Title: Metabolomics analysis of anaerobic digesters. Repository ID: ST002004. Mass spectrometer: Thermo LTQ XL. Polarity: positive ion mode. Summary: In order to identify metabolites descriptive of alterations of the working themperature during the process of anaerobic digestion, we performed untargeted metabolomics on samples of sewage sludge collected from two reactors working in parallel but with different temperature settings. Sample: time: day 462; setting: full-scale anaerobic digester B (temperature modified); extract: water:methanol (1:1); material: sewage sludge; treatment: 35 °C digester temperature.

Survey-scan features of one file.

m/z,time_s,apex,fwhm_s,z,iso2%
186.991,629,7.7e4,4,-,-
239.100,629,6.9e4,11,-,-
261.094,629,4.5e4,11,-,-
261.081,629,4.1e4,10,-,-
369.014,629,3.6e4,18,-,-
381.047,629,3.2e4,9,-,-
460.118,629,2.1e4,15,-,-
239.213,629,1.8e4,9,-,-
239.102,630,7.7e4,8,-,-
82.026,630,7.0e4,5,-,-
261.092,630,3.5e4,6,-,-
625.154,630,2.7e4,9,-,-
106.971,630,1.1e4,5,-,-
499.186,631,6.8e4,10,-,-
241.110,631,3.4e4,7,-,-
104.976,631,2.7e4,23,-,-
134.018,631,2.1e4,10,-,-
447.076,632,3.6e5,11,1,-
529.078,632,1.3e5,17,-,-
341.029,632,2.6e4,9,-,-
414.079,632,1.7e4,7,-,-
611.082,633,8.8e4,11,-,-
521.168,633,3.9e4,10,-,-
268.097,633,3.5e4,15,-,-
392.095,633,2.4e4,9,-,-
451.017,633,2.3e4,13,-,-
242.105,633,1.8e4,10,-,-
82.945,634,2.9e4,22,-,-
590.158,634,2.8e4,12,-,-
65.012,634,2.3e4,22,-,-
186.991,635,1.5e5,5,-,-
186.986,635,6.8e4,7,-,-
330.059,635,1.8e4,4,-,-
186.984,635,6.0e4,13,-,-
693.087,635,4.0e4,10,-,-
186.975,635,3.6e4,15,-,-
775.090,635,2.9e4,7,-,-
165.009,635,2.6e4,9,-,-
187.011,635,2.4e4,8,-,-
530.081,635,2.1e4,11,-,-
268.992,636,1.3e5,11,-,-
254.983,636,3.3e4,18,-,-
268.976,637,4.0e4,18,-,-
269.126,637,2.8e4,30,-,-
62.981,637,2.3e4,8,-,-
90.976,637,2.0e4,15,-,-
194.650,637,1.7e4,11,-,-
105.242,637,1.6e4,21,-,-
434.008,638,1.3e5,20,-,-
271.002,638,8.0e4,31,-,-
106.996,638,6.0e4,26,-,-
331.081,638,5.0e4,12,-,-
75.086,638,1.3e4,8,-,-
82.026,639,9.9e4,36,-,-
162.951,639,3.3e4,8,-,-
517.011,639,2.0e4,6,-,-
679.015,640,1.2e5,23,-,-
186.921,640,4.1e4,33,-,-
246.951,640,4.1e4,32,-,-
391.102,640,2.3e4,24,-,-
244.954,641,1.1e5,57,-,-
186.977,641,4.2e4,4,-,-
187.069,641,4.0e4,37,-,-
188.999,642,1.0e5,23,-,-
761.018,642,5.4e4,18,-,-
268.979,642,4.9e4,11,-,-
435.009,642,2.6e4,25,-,-
269.018,642,2.6e4,31,-,-
105.013,642,2.1e4,21,-,-
104.961,643,1.0e5,26,-,-
104.976,643,6.9e4,10,-,-
598.014,643,4.9e4,17,-,-
325.073,643,4.5e4,9,-,-
269.012,643,4.1e4,26,-,-
268.981,643,4.0e4,37,-,-
186.992,644,2.6e5,21,-,-
186.987,644,6.8e4,16,-,-
130.159,644,3.5e4,5,-,-
90.976,644,2.0e4,7,-,-
463.304,644,1.6e4,10,-,-
353.005,645,4.6e4,20,-,-
680.017,645,4.1e4,16,-,-
186.958,645,3.9e4,26,-,-
268.935,645,2.3e4,16,-,-
597.010,646,2.7e5,25,-,-
490.963,646,2.1e4,36,-,-
269.009,647,5.7e4,21,-,-
105.007,648,8.4e4,8,-,-
292.959,648,4.9e4,9,-,-
586.549,648,1.6e4,12,-,-
104.976,648,8.1e4,8,-,-
105.003,648,3.8e4,13,-,-
105.016,648,2.5e4,16,-,-
105.019,648,1.7e4,11,-,-
187.032,649,3.3e4,26,-,-
413.084,649,3.0e4,26,-,-
374.963,649,2.8e4,46,-,-
331.077,649,2.7e4,7,-,-
104.967,649,2.1e4,10,-,-
104.743,649,1.5e4,6,-,-
105.008,650,5.6e4,8,-,-
105.003,650,3.4e4,10,-,-
105.004,650,3.4e4,11,-,-
320.095,650,1.3e4,7,-,-
105.023,651,7.5e4,5,-,-
585.972,651,1.8e4,4,-,-
107.966,651,1.3e4,11,-,-
186.990,652,1.1e5,6,-,-
105.007,652,7.6e4,9,-,-
106.996,652,4.5e4,11,-,-
105.000,652,3.9e4,10,-,-
448.979,652,3.3e4,8,-,-
186.976,652,2.8e4,14,-,-
104.977,653,6.8e4,6,-,-
246.923,654,1.0e5,16,-,-
414.077,654,2.2e4,6,-,-
328.927,655,8.8e4,16,-,-
331.081,655,5.5e4,19,-,-
594.203,655,3.4e4,23,-,-
492.933,655,2.8e4,12,-,-
142.938,655,2.1e5,11,-,-
408.960,655,4.1e4,34,-,-
658.090,655,2.7e4,32,-,-
165.113,655,2.1e4,25,-,-
572.966,655,1.2e4,8,-,-
410.930,656,4.8e4,10,-,-
463.303,656,2.6e4,9,-,-
258.131,657,5.9e4,12,-,-
308.086,657,2.1e4,4,-,-
123.091,657,1.5e4,10,-,-
173.787,658,1.3e4,7,-,-
61.310,659,2.2e4,54,-,-
178.126,659,1.6e4,4,-,-
192.141,660,2.2e4,11,-,-
464.125,660,2.1e4,5,-,-
187.002,661,6.2e4,22,-,-
268.985,661,5.5e4,18,-,-
74.096,661,3.0e4,34,-,-
93.809,661,2.3e4,45,-,-
198.185,661,1.9e4,16,-,-
414.077,661,1.7e4,6,-,-
325.073,662,3.5e4,22,-,-
391.103,662,3.2e4,22,-,-
287.116,663,1.2e5,11,-,-
165.016,663,3.6e4,15,-,-
107.966,663,1.4e4,7,-,-
326.957,664,4.7e4,17,-,-
286.118,664,4.5e4,8,-,-
105.013,664,1.5e4,6,-,-
60.044,665,2.6e5,10,-,-
104.976,665,5.4e4,12,-,-
187.005,665,2.8e4,16,-,-
62.981,665,2.8e4,56,-,-
105.003,665,2.6e4,7,-,-
269.017,665,1.5e4,5,-,-
80.948,666,1.3e5,56,-,-
186.992,667,1.7e5,21,-,-
226.988,667,6.0e4,41,-,-
162.950,667,5.4e4,44,-,-
173.787,667,1.7e4,36,-,-
187.003,668,4.4e4,5,-,-
369.014,668,1.5e4,10,-,-
450.649,669,7.8e4,39,1,-
82.945,669,3.3e4,16,-,-
105.002,669,2.5e4,9,-,-
447.077,669,1.4e4,24,-,-
576.086,669,5.3e4,50,-,-
66.149,669,2.2e4,47,-,-
483.622,670,3.7e4,32,-,-
325.072,670,3.3e4,9,-,-
186.999,671,1.3e5,5,-,-
128.954,671,4.5e4,8,-,-
594.204,671,4.5e4,17,-,-
286.970,671,3.1e4,7,-,-
530.980,671,2.5e4,22,-,-
375.250,671,2.3e4,9,-,-
508.990,671,2.2e4,48,-,-
524.623,671,2.2e4,10,-,-
311.094,671,2.0e4,24,-,-
288.117,671,1.8e4,37,-,-
99.360,671,1.2e4,17,-,-
390.099,672,2.7e5,57,-,-
186.992,672,1.1e5,3,-,-
269.005,672,6.3e4,7,-,-
308.103,672,4.2e4,9,-,-
106.971,672,2.7e4,30,-,-
165.010,672,2.5e4,10,-,-
60.044,673,2.9e5,7,-,-
106.086,673,1.6e4,5,-,-
615.184,674,4.2e4,39,-,-
246.924,674,2.5e4,7,-,-
490.963,674,1.7e4,12,-,-
443.628,674,1.6e4,6,-,-
331.081,675,9.2e4,31,-,-
344.984,675,8.1e4,53,-,-
66.149,675,1.8e4,58,-,-
121.974,675,1.7e4,14,-,-
332.074,675,4.1e4,51,-,-
65.012,675,2.7e4,18,-,-
453.136,675,2.7e4,26,-,-
198.185,675,1.6e4,6,-,-
392.095,676,2.2e4,22,-,-
60.044,677,3.3e5,4,-,-
426.987,677,3.6e4,24,-,-
464.626,677,1.9e4,6,-,-
161.092,677,1.8e4,11,-,-
262.981,678,9.9e4,102,-,-
448.978,678,3.8e4,40,-,-
308.079,678,1.5e4,8,-,-
128.953,679,4.9e4,37,-,-
330.059,679,2.4e4,6,-,-
413.078,679,1.7e4,7,-,-
186.974,679,1.5e4,10,-,-
450.651,680,6.4e4,13,-,-
326.065,680,4.3e4,14,-,-
325.073,680,4.1e4,10,-,-
308.087,680,4.0e4,19,-,-
371.079,680,2.8e4,38,-,-
496.081,680,1.3e4,9,-,-
308.103,681,4.4e4,21,-,-
82.945,681,2.6e4,42,-,-
391.102,681,2.5e4,14,-,-
453.582,681,1.4e4,7,-,-
412.081,682,2.7e5,47,1,-
611.173,682,1.3e4,8,-,-
452.635,682,4.6e4,43,-,-
331.077,682,2.4e4,9,-,-
330.063,682,1.4e4,9,-,-
260.928,683,3.1e4,35,-,-
187.002,683,2.0e4,18,-,-
510.058,683,2.0e4,10,-,-
494.083,684,1.4e5,58,-,-
366.975,684,1.1e5,81,-,-
484.123,684,1.8e4,10,-,-
77.071,684,1.2e4,11,-,-
262.092,684,1.2e4,6,-,-
269.100,684,1.1e4,10,-,-
352.005,685,4.3e4,13,-,-
451.150,685,3.5e4,49,-,-
104.108,686,2.9e4,6,-,-
81.988,686,2.8e4,15,-,-
285.975,686,2.2e4,40,-,-
459.636,686,9.8e3,9,-,-
222.005,687,2.8e4,53,-,-
463.628,687,2.7e4,16,-,-
414.077,687,2.5e4,20,-,-
491.609,687,2.4e4,6,-,-
308.080,687,1.9e4,15,-,-
247.128,687,1.7e4,6,-,-
347.054,687,1.3e4,9,-,-
309.099,688,3.1e5,96,1,5
192.141,688,7.4e4,31,-,-
82.026,688,6.0e4,14,-,-
326.067,688,5.7e4,25,-,-
268.097,688,4.1e4,5,-,-
120.964,688,2.5e4,18,-,-
524.622,688,2.4e4,15,-,-
451.616,688,2.4e4,14,-,-
443.628,688,2.2e4,7,-,-
165.010,688,1.8e4,6,-,-
392.095,688,1.7e4,28,-,-
277.062,688,1.7e4,8,-,-
412.582,688,1.2e4,10,-,-
325.073,689,8.1e4,19,-,-
453.082,689,2.2e4,10,-,-
268.102,689,2.0e4,12,-,-
104.999,689,1.8e4,11,-,-
459.137,689,1.5e4,15,-,-
279.158,689,1.3e4,10,-,-
428.054,690,4.4e4,37,-,-
391.103,690,2.4e4,12,-,-
121.974,690,2.0e4,12,-,-
187.004,690,1.7e4,16,-,-
261.144,690,1.6e4,14,-,-
347.031,690,1.3e4,9,-,-
324.064,690,1.3e4,8,-,-
597.172,691,3.3e4,7,-,-
308.105,691,2.8e4,15,-,-
82.945,691,2.2e4,10,-,-
198.085,691,1.3e4,5,-,-
326.957,691,1.2e4,10,-,-
186.921,691,1.1e4,8,-,-
104.976,692,2.9e4,15,-,-
123.092,692,2.2e4,10,-,-
594.204,693,4.4e4,27,-,-
332.074,693,3.6e4,7,-,-
148.060,693,3.4e4,9,-,-
595.197,694,3.1e4,25,-,-
460.622,694,1.8e4,31,-,-
458.636,695,2.9e4,9,-,-
121.969,695,2.2e4,14,-,-
382.949,695,1.7e4,25,-,-
330.059,695,1.6e4,22,-,-
331.081,696,4.3e4,3,-,-
73.707,696,1.3e4,17,-,-
216.063,696,2.9e4,7,-,-
164.106,696,1.5e4,14,-,-
453.633,696,8.7e3,6,-,-
82.026,697,5.2e4,5,-,-
204.967,697,4.0e4,28,-,-
510.057,697,2.4e4,11,-,-
530.981,697,1.8e4,13,-,-
238.045,697,1.7e4,5,-,-
330.063,697,1.3e4,8,-,-
331.081,698,4.3e4,13,-,-
451.153,698,1.8e4,10,-,-
80.993,698,1.4e4,19,-,-
388.036,699,1.4e4,14,-,-
269.099,699,1.1e4,7,-,-
118.086,700,1.6e4,8,-,-
78.955,700,1.4e4,42,-,-
611.171,700,1.2e4,11,-,-
176.103,700,8.3e3,5,-,-
96.921,701,3.8e4,29,-,-
382.028,701,1.6e4,7,-,-
308.078,701,1.3e4,11,-,-
144.927,701,1.1e4,11,-,-
165.109,703,4.8e4,27,-,-
186.991,703,3.0e4,14,-,-
148.060,703,2.5e4,6,-,-
375.250,703,2.1e4,23,-,-
156.042,703,2.0e4,12,-,-
218.033,703,1.5e4,11,-,-
199.180,703,8.1e3,11,-,-
122.964,704,6.4e4,61,-,-
277.062,704,1.4e4,27,-,-
98.919,704,1.3e4,7,-,-
406.072,705,4.9e4,61,-,-
426.987,705,2.8e4,4,-,-
286.105,705,2.6e4,41,-,-
435.250,705,2.0e4,35,-,-
220.941,705,1.6e4,42,-,-
255.017,706,1.7e4,14,-,-
146.018,707,8.4e4,28,-,-
326.067,707,6.7e4,26,-,-
268.097,707,4.3e4,5,-,-
286.120,707,3.2e4,25,-,-
308.090,707,3.1e4,7,-,-
239.043,707,2.3e4,14,-,-
217.061,708,7.1e4,18,-,-
180.987,708,5.3e4,31,-,-
212.106,708,3.0e4,8,-,-
268.103,708,2.8e4,13,-,-
325.072,709,7.8e4,10,-,-
233.035,709,2.4e4,12,-,-
321.047,709,9.8e3,5,-,-
136.940,710,2.9e5,24,-,-
218.943,710,1.0e5,51,-,-
64.016,710,5.6e4,5,-,-
426.989,710,2.1e4,6,-,-
311.095,710,1.7e4,9,-,-
479.276,710,1.6e4,25,-,-
195.079,711,1.4e5,18,-,-
346.051,711,8.5e4,48,-,-
122.964,711,5.7e4,5,-,-
204.967,711,3.1e4,7,-,-
98.918,711,2.2e4,18,-,-
76.075,711,2.1e4,19,-,-
611.172,711,1.5e4,7,-,-
285.976,711,1.3e4,4,-,-
266.157,711,8.6e3,18,-,-
308.087,711,3.6e4,11,-,-
366.054,711,2.9e4,100,-,-
360.958,711,2.4e4,31,-,-
112.895,711,1.9e4,19,-,-
107.967,711,1.1e4,15,-,-
158.012,711,1.0e4,9,-,-
76.503,711,8.3e3,13,-,-
73.707,711,8.1e3,10,-,-
104.107,712,2.7e5,4,-,-
300.946,712,5.5e4,36,-,-
507.328,712,1.4e4,28,-,-
201.026,712,1.2e4,7,-,-
325.073,713,7.5e4,5,-,-
82.026,713,4.0e4,33,-,-
325.049,713,1.5e4,31,-,-
207.158,713,1.4e4,17,-,-
138.938,714,3.3e4,38,-,-
214.084,714,1.2e4,10,-,-
368.051,714,1.1e4,36,-,-
60.063,714,1.1e4,12,-,-
121.974,717,1.1e4,26,-,-
162.951,717,1.0e4,5,-,-
308.102,718,4.5e4,9,-,-
286.107,718,4.0e4,26,-,-
288.120,718,9.2e3,8,-,-
244.954,719,1.3e4,18,-,-
247.128,719,1.0e4,4,-,-
76.503,719,9.6e3,18,-,-
442.961,719,8.3e3,6,-,-
347.053,719,7.7e3,8,-,-
308.087,719,3.5e4,14,-,-
164.106,719,2.6e4,14,-,-
324.061,719,1.3e4,31,-,-
420.279,719,8.8e3,6,-,-
325.073,720,8.0e4,7,-,-
286.106,720,4.0e4,42,-,-
268.103,720,2.7e4,11,-,-
270.094,720,1.4e4,13,-,-
144.927,720,1.3e4,8,-,-
